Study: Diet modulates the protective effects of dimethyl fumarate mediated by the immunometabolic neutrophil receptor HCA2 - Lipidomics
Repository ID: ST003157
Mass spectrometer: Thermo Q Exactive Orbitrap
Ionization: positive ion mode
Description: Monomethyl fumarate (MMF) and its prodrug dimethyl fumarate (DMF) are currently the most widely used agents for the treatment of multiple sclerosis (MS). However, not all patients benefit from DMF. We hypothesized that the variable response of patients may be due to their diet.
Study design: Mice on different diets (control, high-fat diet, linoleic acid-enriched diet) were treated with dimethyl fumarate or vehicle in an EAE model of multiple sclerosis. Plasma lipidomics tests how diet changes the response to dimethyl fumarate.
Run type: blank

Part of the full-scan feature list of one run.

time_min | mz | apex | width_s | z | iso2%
28.52 | 816.841 | 1.8e4 | 8 | - | -
28.55 | 966.830 | 2.3e4 | 38 | - | -
28.55 | 789.750 | 2.2e4 | 148 | - | -
28.55 | 1207.800 | 1.9e4 | 19 | - | -
28.57 | 401.341 | 2.5e4 | 374 | - | -
28.59 | 911.811 | 2.3e4 | 8 | - | -
28.59 | 371.315 | 1.7e4 | 44 | - | -
28.59 | 563.820 | 1.7e4 | 16 | - | -
28.59 | 385.178 | 1.5e4 | 10 | - | -
28.62 | 774.797 | 2.1e4 | 10 | - | -
28.62 | 1198.777 | 1.8e4 | 31 | - | -
28.64 | 579.579 | 2.0e4 | 15 | - | -
28.64 | 507.925 | 1.9e4 | 17 | - | -
28.64 | 897.879 | 1.9e4 | 11 | - | -
28.64 | 927.848 | 1.6e4 | 20 | - | -
28.66 | 472.902 | 1.9e4 | 41 | - | -
28.71 | 1034.768 | 2.2e4 | 16 | - | -
28.71 | 1236.742 | 1.9e4 | 16 | - | -
28.71 | 799.678 | 1.7e4 | 13 | - | -
28.71 | 611.911 | 1.7e4 | 8 | - | -
28.71 | 625.120 | 1.6e4 | 5 | - | -
28.71 | 723.841 | 1.6e4 | 11 | - | -
28.73 | 1396.756 | 3.2e4 | 169 | - | -
28.73 | 908.863 | 2.5e4 | 115 | - | -
28.73 | 990.828 | 2.5e4 | 30 | - | -
28.73 | 935.863 | 2.3e4 | 46 | - | -
28.73 | 1016.802 | 2.0e4 | 27 | - | -
28.73 | 482.405 | 2.0e4 | 24 | - | -
28.73 | 679.899 | 2.0e4 | 61 | - | -
28.73 | 772.848 | 1.8e4 | 11 | - | -
28.73 | 607.510 | 1.5e4 | 14 | - | -
28.75 | 1130.786 | 2.3e4 | 14 | - | -
28.75 | 961.846 | 2.1e4 | 19 | - | -
28.75 | 913.830 | 2.1e4 | 15 | - | -
28.75 | 1382.747 | 2.1e4 | 11 | - | -
28.75 | 1277.771 | 2.0e4 | 19 | - | -
28.75 | 1263.758 | 1.6e4 | 9 | - | -
28.77 | 1261.776 | 1.7e4 | 12 | - | -
28.77 | 704.863 | 1.7e4 | 16 | - | -
28.77 | 390.957 | 1.5e4 | 12 | - | -
28.77 | 538.508 | 1.5e4 | 23 | - | -
28.79 | 777.860 | 2.4e4 | 23 | - | -
28.79 | 924.771 | 2.3e4 | 11 | - | -
28.79 | 1047.794 | 2.3e4 | 27 | - | -
28.79 | 907.832 | 2.2e4 | 9 | - | -
28.79 | 981.775 | 2.0e4 | 12 | - | -
28.79 | 638.560 | 1.9e4 | 49 | - | -
28.79 | 829.083 | 1.9e4 | 7 | - | -
28.79 | 1098.810 | 1.8e4 | 11 | - | -
28.79 | 1329.754 | 1.8e4 | 12 | - | -
28.79 | 279.231 | 1.7e4 | 17 | - | -
28.82 | 608.394 | 2.3e4 | 223 | - | -
28.82 | 968.854 | 1.8e4 | 12 | - | -
28.84 | 898.843 | 2.0e4 | 11 | - | -
28.84 | 840.837 | 1.8e4 | 12 | - | -
28.84 | 510.924 | 1.5e4 | 12 | - | -
28.86 | 544.890 | 3.3e4 | 39 | - | -
28.86 | 394.301 | 3.1e4 | 875 | - | -
28.86 | 604.554 | 2.0e4 | 27 | - | -
28.86 | 1009.807 | 1.9e4 | 9 | - | -
28.86 | 563.820 | 1.7e4 | 32 | - | -
28.86 | 569.978 | 1.6e4 | 7 | - | -
28.88 | 816.841 | 2.1e4 | 14 | - | -
28.88 | 534.543 | 2.0e4 | 32 | - | -
28.88 | 680.867 | 1.8e4 | 7 | - | -
28.88 | 1195.770 | 1.8e4 | 22 | - | -
28.88 | 523.517 | 1.7e4 | 19 | - | -
28.88 | 801.694 | 1.6e4 | 20 | - | -
28.91 | 919.816 | 2.0e4 | 26 | - | -
28.91 | 709.826 | 1.9e4 | 15 | - | -
28.91 | 901.809 | 1.7e4 | 7 | - | -
28.91 | 1033.855 | 1.7e4 | 8 | - | -
28.93 | 850.787 | 3.0e4 | 87 | - | -
28.93 | 1049.765 | 1.6e4 | 11 | - | -
28.93 | 721.650 | 1.6e4 | 13 | - | -
28.93 | 1166.792 | 1.5e4 | 8 | - | -
28.95 | 878.817 | 2.1e4 | 7 | - | -
28.95 | 466.471 | 1.8e4 | 17 | - | -
28.98 | 761.095 | 2.2e4 | 6 | - | -
28.98 | 791.828 | 1.9e4 | 17 | - | -
28.98 | 490.870 | 1.9e4 | 46 | - | -
28.98 | 1207.797 | 1.7e4 | 14 | - | -
29.00 | 1193.790 | 2.8e4 | 61 | - | -
29.00 | 481.853 | 2.2e4 | 25 | - | -
29.00 | 824.769 | 1.9e4 | 13 | - | -
29.00 | 614.484 | 1.9e4 | 107 | - | -
29.00 | 806.840 | 1.8e4 | 10 | - | -
29.00 | 932.796 | 1.6e4 | 8 | - | -
29.03 | 990.828 | 3.0e4 | 11 | - | -
29.03 | 624.236 | 2.2e4 | 13 | - | -
29.03 | 1223.797 | 2.2e4 | 73 | - | -
29.03 | 1131.767 | 2.1e4 | 43 | - | -
29.03 | 757.881 | 1.9e4 | 17 | - | -
29.03 | 799.678 | 1.7e4 | 15 | - | -
29.03 | 537.952 | 1.7e4 | 13 | - | -
29.05 | 924.770 | 1.9e4 | 10 | - | -
29.05 | 1199.757 | 1.9e4 | 31 | - | -
29.05 | 595.901 | 1.7e4 | 32 | - | -
29.07 | 1043.802 | 2.8e4 | 34 | - | -
29.07 | 539.522 | 2.5e4 | 89 | - | -
29.07 | 656.583 | 1.9e4 | 22 | - | -
29.07 | 855.741 | 1.8e4 | 23 | - | -
29.07 | 879.740 | 1.7e4 | 15 | - | -
29.07 | 1386.722 | 1.3e4 | 14 | - | -
29.09 | 1332.752 | 2.6e4 | 70 | - | -
29.09 | 600.468 | 2.5e4 | 134 | - | -
29.09 | 660.617 | 2.4e4 | 24 | - | -
29.09 | 805.841 | 2.3e4 | 37 | - | -
29.09 | 1077.795 | 2.3e4 | 16 | - | -
29.09 | 1179.765 | 2.2e4 | 7 | - | -
29.09 | 1210.791 | 2.1e4 | 46 | - | -
29.09 | 638.653 | 1.9e4 | 22 | - | -
29.09 | 968.771 | 1.8e4 | 7 | - | -
29.09 | 983.815 | 1.8e4 | 31 | - | -
29.09 | 551.548 | 1.7e4 | 5 | - | -
29.11 | 1020.800 | 1.8e4 | 23 | - | -
29.11 | 407.045 | 1.5e4 | 14 | - | -
29.14 | 1126.801 | 2.0e4 | 12 | - | -
29.14 | 385.178 | 1.9e4 | 75 | - | -
29.16 | 968.853 | 2.2e4 | 20 | - | -
29.16 | 279.232 | 1.6e4 | 15 | - | -
29.16 | 628.499 | 1.5e4 | 5 | - | -
29.20 | 1314.751 | 2.5e4 | 99 | - | -
29.20 | 816.840 | 2.0e4 | 34 | - | -
29.20 | 881.834 | 1.9e4 | 8 | - | -
29.20 | 966.830 | 1.8e4 | 9 | - | -
29.20 | 948.816 | 1.8e4 | 12 | - | -
29.20 | 625.120 | 1.6e4 | 12 | - | -
29.23 | 1032.857 | 2.2e4 | 10 | - | -
29.23 | 927.848 | 2.2e4 | 9 | - | -
29.23 | 399.326 | 1.6e4 | 6 | - | -
29.23 | 385.346 | 1.6e4 | 41 | - | -
29.23 | 979.803 | 1.5e4 | 15 | - | -
29.25 | 1071.836 | 2.5e4 | 81 | - | -
29.25 | 1184.760 | 2.2e4 | 49 | - | -
29.25 | 582.497 | 2.1e4 | 119 | - | -
29.25 | 584.473 | 1.7e4 | 11 | - | -
29.25 | 761.095 | 1.7e4 | 12 | - | -
29.27 | 1098.808 | 2.3e4 | 37 | - | -
29.27 | 1193.779 | 2.2e4 | 9 | - | -
29.27 | 1130.788 | 1.8e4 | 22 | - | -
29.27 | 706.726 | 1.7e4 | 24 | - | -
29.29 | 558.904 | 2.5e4 | 78 | - | -
29.29 | 1329.757 | 2.3e4 | 11 | - | -
29.29 | 569.941 | 2.1e4 | 13 | - | -
29.29 | 477.859 | 1.9e4 | 13 | - | -
29.29 | 390.957 | 1.8e4 | 15 | - | -
29.29 | 681.485 | 1.8e4 | 7 | - | -
29.29 | 516.904 | 1.8e4 | 52 | - | -
29.29 | 569.978 | 1.7e4 | 15 | - | -
29.29 | 323.951 | 1.7e4 | 9 | - | -
29.29 | 579.579 | 1.7e4 | 7 | - | -
29.29 | 1034.817 | 1.7e4 | 13 | - | -
29.29 | 970.766 | 1.6e4 | 30 | - | -
29.31 | 482.405 | 1.8e4 | 19 | - | -
29.31 | 567.553 | 1.8e4 | 34 | - | -
29.31 | 469.329 | 1.7e4 | 46 | - | -
29.34 | 1101.033 | 2.0e4 | 91 | - | -
29.34 | 1046.873 | 1.6e4 | 15 | - | -
29.36 | 1207.805 | 2.3e4 | 22 | - | -
29.36 | 774.797 | 2.0e4 | 31 | - | -
29.36 | 628.375 | 1.9e4 | 15 | - | -
29.36 | 557.806 | 1.7e4 | 14 | - | -
29.38 | 1277.774 | 2.0e4 | 14 | - | -
29.38 | 824.769 | 1.6e4 | 23 | - | -
29.41 | 1261.772 | 2.2e4 | 31 | - | -
29.41 | 717.859 | 2.1e4 | 27 | - | -
29.41 | 1410.770 | 1.9e4 | 17 | - | -
29.43 | 975.820 | 3.0e4 | 210 | - | -
29.43 | 858.838 | 2.3e4 | 60 | - | -
29.43 | 1043.804 | 2.3e4 | 46 | - | -
29.43 | 878.818 | 2.3e4 | 73 | - | -
29.43 | 589.535 | 2.1e4 | 22 | - | -
29.43 | 913.828 | 2.1e4 | 31 | - | -
29.43 | 472.902 | 1.9e4 | 11 | - | -
29.43 | 625.120 | 1.7e4 | 19 | - | -
29.45 | 656.583 | 2.1e4 | 65 | - | -
29.45 | 1318.739 | 2.1e4 | 22 | - | -
29.48 | 1088.786 | 1.7e4 | 12 | - | -
29.48 | 507.515 | 1.6e4 | 14 | - | -
29.48 | 873.837 | 1.6e4 | 25 | - | -
29.50 | 496.421 | 2.4e4 | 22 | - | -
29.50 | 481.889 | 2.1e4 | 18 | - | -
29.50 | 722.505 | 1.8e4 | 64 | - | -
29.50 | 489.145 | 1.6e4 | 39 | - | -
29.52 | 901.807 | 2.3e4 | 86 | - | -
29.52 | 789.749 | 2.2e4 | 117 | - | -
29.52 | 537.952 | 1.9e4 | 32 | - | -
29.52 | 569.942 | 1.9e4 | 12 | - | -
29.52 | 813.693 | 1.8e4 | 9 | - | -
29.52 | 1036.763 | 1.6e4 | 21 | - | -
29.55 | 829.856 | 2.2e4 | 16 | - | -
29.55 | 623.636 | 1.6e4 | 24 | - | -
29.55 | 494.502 | 1.6e4 | 15 | - | -
29.57 | 558.904 | 2.2e4 | 15 | - | -
29.57 | 884.827 | 2.1e4 | 12 | - | -
29.57 | 818.782 | 2.0e4 | 36 | - | -
29.57 | 680.867 | 2.0e4 | 8 | - | -
29.57 | 694.882 | 1.8e4 | 9 | - | -
29.57 | 628.500 | 1.8e4 | 12 | - | -
29.57 | 607.611 | 1.7e4 | 18 | - | -
29.57 | 569.978 | 1.4e4 | 15 | - | -
29.59 | 545.869 | 1.7e4 | 8 | - | -
29.61 | 496.908 | 1.8e4 | 12 | - | -
29.61 | 510.924 | 1.8e4 | 27 | - | -
29.61 | 774.797 | 1.8e4 | 6 | - | -
29.63 | 679.898 | 1.9e4 | 11 | - | -
29.63 | 686.202 | 1.7e4 | 26 | - | -
29.63 | 857.888 | 1.7e4 | 12 | - | -
29.63 | 721.651 | 1.7e4 | 19 | - | -
29.65 | 777.860 | 2.7e4 | 25 | - | -
29.65 | 900.799 | 2.6e4 | 82 | - | -
29.65 | 1223.800 | 2.5e4 | 31 | - | -
29.65 | 1198.774 | 2.1e4 | 9 | - | -
29.65 | 922.840 | 2.0e4 | 22 | - | -
29.65 | 649.872 | 1.7e4 | 13 | - | -
29.65 | 1199.757 | 1.7e4 | 18 | - | -
29.68 | 915.828 | 2.1e4 | 27 | - | -
29.68 | 761.095 | 2.0e4 | 43 | - | -
29.68 | 481.853 | 2.0e4 | 15 | - | -
29.68 | 708.512 | 1.5e4 | 18 | - | -
29.70 | 1131.767 | 2.1e4 | 36 | - | -
29.70 | 309.972 | 1.7e4 | 18 | - | -
29.70 | 557.806 | 1.6e4 | 9 | - | -
29.70 | 504.885 | 1.5e4 | 13 | - | -
29.72 | 1396.754 | 2.6e4 | 73 | - | -
29.72 | 572.873 | 2.4e4 | 23 | - | -
29.72 | 825.869 | 2.3e4 | 24 | - | -
29.72 | 922.757 | 2.1e4 | 70 | - | -
29.72 | 1111.787 | 1.8e4 | 18 | - | -
29.72 | 979.803 | 1.8e4 | 14 | - | -
29.75 | 1116.771 | 2.8e4 | 42 | - | -
29.75 | 1155.812 | 2.7e4 | 18 | - | -
29.75 | 1184.758 | 2.0e4 | 17 | - | -
29.75 | 791.828 | 2.0e4 | 22 | - | -
29.75 | 845.847 | 1.9e4 | 30 | - | -
29.75 | 567.553 | 1.9e4 | 27 | - | -
29.75 | 706.726 | 1.9e4 | 41 | - | -
29.75 | 540.447 | 1.9e4 | 67 | - | -
29.75 | 825.695 | 1.8e4 | 11 | - | -
29.75 | 832.241 | 1.7e4 | 42 | - | -
29.77 | 1142.805 | 3.0e4 | 149 | - | -
29.77 | 1130.786 | 2.1e4 | 18 | - | -
29.77 | 579.578 | 2.1e4 | 57 | - | -
29.77 | 854.855 | 1.9e4 | 22 | - | -
29.77 | 919.816 | 1.9e4 | 23 | - | -
29.77 | 617.567 | 1.9e4 | 16 | - | -
29.77 | 690.880 | 1.6e4 | 11 | - | -
29.80 | 1207.802 | 2.0e4 | 29 | - | -
29.80 | 591.589 | 1.9e4 | 89 | - | -
29.80 | 385.346 | 1.6e4 | 11 | - | -
29.82 | 859.818 | 2.5e4 | 55 | - | -
29.82 | 1195.767 | 2.3e4 | 77 | - | -
29.82 | 483.478 | 1.8e4 | 74 | - | -
29.84 | 1046.871 | 2.3e4 | 19 | - | -
29.84 | 968.771 | 2.3e4 | 8 | - | -
29.84 | 811.853 | 2.2e4 | 108 | - | -
29.84 | 1236.734 | 1.8e4 | 17 | - | -
29.86 | 1020.800 | 1.9e4 | 24 | - | -
29.86 | 743.708 | 1.9e4 | 13 | - | -
29.89 | 481.853 | 2.5e4 | 18 | - | -
29.89 | 715.676 | 2.4e4 | 181 | - | -
29.89 | 1261.777 | 2.2e4 | 20 | - | -
29.89 | 569.942 | 2.2e4 | 12 | - | -
29.89 | 681.484 | 1.9e4 | 15 | - | -
29.89 | 717.859 | 1.6e4 | 15 | - | -
29.89 | 635.857 | 1.3e4 | 8 | - | -
29.91 | 301.141 | 2.0e4 | 36 | - | -
29.93 | 675.879 | 2.2e4 | 24 | - | -
29.93 | 494.851 | 2.0e4 | 26 | - | -
29.93 | 721.650 | 1.8e4 | 35 | - | -
29.93 | 966.828 | 1.7e4 | 10 | - | -
29.95 | 407.045 | 2.2e4 | 19 | - | -
29.95 | 509.957 | 2.1e4 | 37 | - | -
29.95 | 323.951 | 2.0e4 | 28 | - | -
29.95 | 512.894 | 1.6e4 | 6 | - | -
29.97 | 441.298 | 2.5e4 | 482 | - | -
29.97 | 952.812 | 2.3e4 | 39 | - | -
29.97 | 558.904 | 2.2e4 | 17 | - | -
29.97 | 884.828 | 2.1e4 | 5 | - | -
29.97 | 394.347 | 2.0e4 | 69 | - | -
29.97 | 557.807 | 1.9e4 | 5 | - | -
29.99 | 709.873 | 3.3e4 | 56 | - | -
30.02 | 544.891 | 2.7e4 | 16 | - | -
30.02 | 1125.797 | 2.7e4 | 11 | - | -
30.02 | 1003.846 | 2.4e4 | 19 | - | -
30.02 | 424.363 | 2.2e4 | 316 | - | -
30.02 | 431.917 | 2.1e4 | 31 | - | -
30.02 | 1061.804 | 2.1e4 | 13 | - | -
30.02 | 874.786 | 2.0e4 | 32 | - | -
30.02 | 607.509 | 1.9e4 | 12 | - | -
30.02 | 1194.794 | 1.7e4 | 8 | - | -
30.02 | 970.765 | 1.5e4 | 11 | - | -
30.04 | 279.232 | 1.7e4 | 25 | - | -
30.06 | 854.854 | 2.0e4 | 14 | - | -
30.06 | 589.535 | 2.0e4 | 24 | - | -
30.06 | 309.972 | 1.6e4 | 7 | - | -
30.08 | 1019.029 | 2.7e4 | 177 | - | -
30.08 | 734.690 | 2.5e4 | 118 | - | -
30.08 | 1063.779 | 2.4e4 | 46 | - | -
30.08 | 1058.812 | 2.0e4 | 11 | - | -
30.08 | 649.872 | 1.9e4 | 26 | - | -
30.11 | 1263.758 | 2.1e4 | 18 | - | -
30.11 | 469.329 | 2.0e4 | 22 | - | -
30.11 | 551.547 | 1.9e4 | 37 | - | -
30.11 | 1098.806 | 1.9e4 | 9 | - | -
30.11 | 1034.770 | 1.8e4 | 8 | - | -
30.11 | 584.473 | 1.6e4 | 9 | - | -
30.13 | 1139.818 | 2.5e4 | 88 | - | -
30.13 | 927.803 | 2.4e4 | 108 | - | -
30.13 | 1036.760 | 2.3e4 | 29 | - | -
30.13 | 577.593 | 1.8e4 | 35 | - | -
30.13 | 508.866 | 1.8e4 | 36 | - | -
30.13 | 607.610 | 1.7e4 | 35 | - | -
30.16 | 907.832 | 2.6e4 | 73 | - | -
30.16 | 818.782 | 2.0e4 | 54 | - | -
30.18 | 1179.768 | 3.2e4 | 11 | - | -
30.18 | 1261.770 | 2.7e4 | 15 | - | -
30.18 | 693.107 | 2.2e4 | 116 | - | -
30.18 | 922.840 | 2.2e4 | 16 | - | -
30.18 | 681.485 | 1.8e4 | 18 | - | -
30.18 | 679.899 | 1.7e4 | 7 | - | -
30.18 | 277.199 | 1.4e4 | 8 | - | -
30.18 | 810.753 | 1.4e4 | 12 | - | -
30.20 | 747.886 | 2.5e4 | 219 | - | -
30.20 | 1030.820 | 1.8e4 | 18 | - | -
30.20 | 704.862 | 1.4e4 | 16 | - | -
30.22 | 932.795 | 2.1e4 | 24 | - | -
30.22 | 1329.757 | 2.1e4 | 23 | - | -
30.22 | 850.787 | 1.9e4 | 16 | - | -
30.25 | 371.315 | 2.0e4 | 40 | - | -
30.27 | 760.221 | 2.8e4 | 421 | - | -
30.27 | 900.799 | 2.3e4 | 39 | - | -
30.27 | 802.867 | 2.0e4 | 16 | - | -
30.27 | 582.496 | 1.7e4 | 20 | - | -
30.29 | 832.241 | 1.8e4 | 13 | - | -
30.29 | 472.901 | 1.8e4 | 23 | - | -
30.29 | 510.477 | 1.6e4 | 10 | - | -
30.31 | 879.740 | 1.7e4 | 12 | - | -
30.31 | 1345.757 | 1.6e4 | 10 | - | -
30.33 | 510.923 | 2.3e4 | 37 | - | -
30.33 | 569.978 | 2.3e4 | 35 | - | -
30.33 | 1101.032 | 2.1e4 | 67 | - | -
30.33 | 507.926 | 2.0e4 | 10 | - | -
30.33 | 309.972 | 2.0e4 | 9 | - | -
30.33 | 1158.795 | 1.9e4 | 12 | - | -
30.33 | 660.617 | 1.9e4 | 32 | - | -
30.33 | 537.952 | 1.7e4 | 12 | - | -
30.35 | 544.889 | 2.1e4 | 39 | - | -
30.35 | 523.516 | 2.0e4 | 32 | - | -
30.35 | 490.869 | 1.9e4 | 9 | - | -
30.35 | 385.178 | 1.7e4 | 16 | - | -
30.35 | 1247.757 | 1.6e4 | 12 | - | -
30.35 | 686.201 | 1.5e4 | 12 | - | -
30.38 | 922.756 | 2.5e4 | 27 | - | -
30.38 | 827.709 | 2.4e4 | 122 | - | -
30.38 | 990.825 | 2.2e4 | 26 | - | -
30.38 | 924.769 | 2.1e4 | 42 | - | -
30.38 | 1278.772 | 1.7e4 | 9 | - | -
30.38 | 551.547 | 1.7e4 | 28 | - | -
30.40 | 905.834 | 2.6e4 | 80 | - | -
30.40 | 1116.771 | 2.5e4 | 46 | - | -
30.40 | 591.589 | 2.4e4 | 151 | - | -
30.40 | 558.903 | 2.3e4 | 34 | - | -
30.40 | 761.095 | 2.0e4 | 8 | - | -
30.40 | 858.838 | 2.0e4 | 17 | - | -
30.40 | 1188.744 | 1.9e4 | 6 | - | -
30.40 | 774.797 | 1.8e4 | 31 | - | -
30.40 | 981.776 | 1.7e4 | 14 | - | -
30.42 | 874.786 | 2.0e4 | 17 | - | -
30.42 | 611.911 | 1.3e4 | 10 | - | -
30.44 | 1046.871 | 2.0e4 | 24 | - | -
30.44 | 1288.807 | 1.8e4 | 19 | - | -
30.44 | 941.820 | 1.8e4 | 8 | - | -
30.46 | 979.804 | 2.5e4 | 20 | - | -
30.46 | 922.840 | 2.2e4 | 53 | - | -
30.46 | 431.917 | 1.8e4 | 15 | - | -
30.49 | 962.831 | 2.6e4 | 16 | - | -
30.49 | 935.862 | 2.2e4 | 31 | - | -
30.49 | 567.553 | 1.7e4 | 27 | - | -
30.51 | 1003.849 | 2.8e4 | 44 | - | -
30.51 | 1032.857 | 2.6e4 | 76 | - | -
30.51 | 731.900 | 1.8e4 | 12 | - | -
30.53 | 1063.779 | 2.3e4 | 39 | - | -
30.53 | 385.346 | 2.3e4 | 61 | - | -
30.53 | 496.421 | 2.2e4 | 72 | - | -
30.53 | 900.865 | 1.6e4 | 9 | - | -
30.56 | 1332.750 | 2.0e4 | 17 | - | -
30.56 | 704.863 | 1.8e4 | 19 | - | -
30.56 | 679.899 | 1.8e4 | 14 | - | -
30.56 | 472.901 | 1.7e4 | 15 | - | -
30.58 | 638.946 | 2.2e4 | 273 | - | -
30.58 | 681.485 | 1.9e4 | 21 | - | -
30.58 | 734.757 | 1.5e4 | 16 | - | -
30.60 | 1111.784 | 2.3e4 | 47 | - | -
30.60 | 619.621 | 1.7e4 | 11 | - | -
30.62 | 1090.810 | 2.4e4 | 32 | - | -
30.62 | 911.807 | 1.6e4 | 13 | - | -
30.65 | 481.853 | 2.4e4 | 32 | - | -
30.65 | 666.684 | 2.0e4 | 21 | - | -
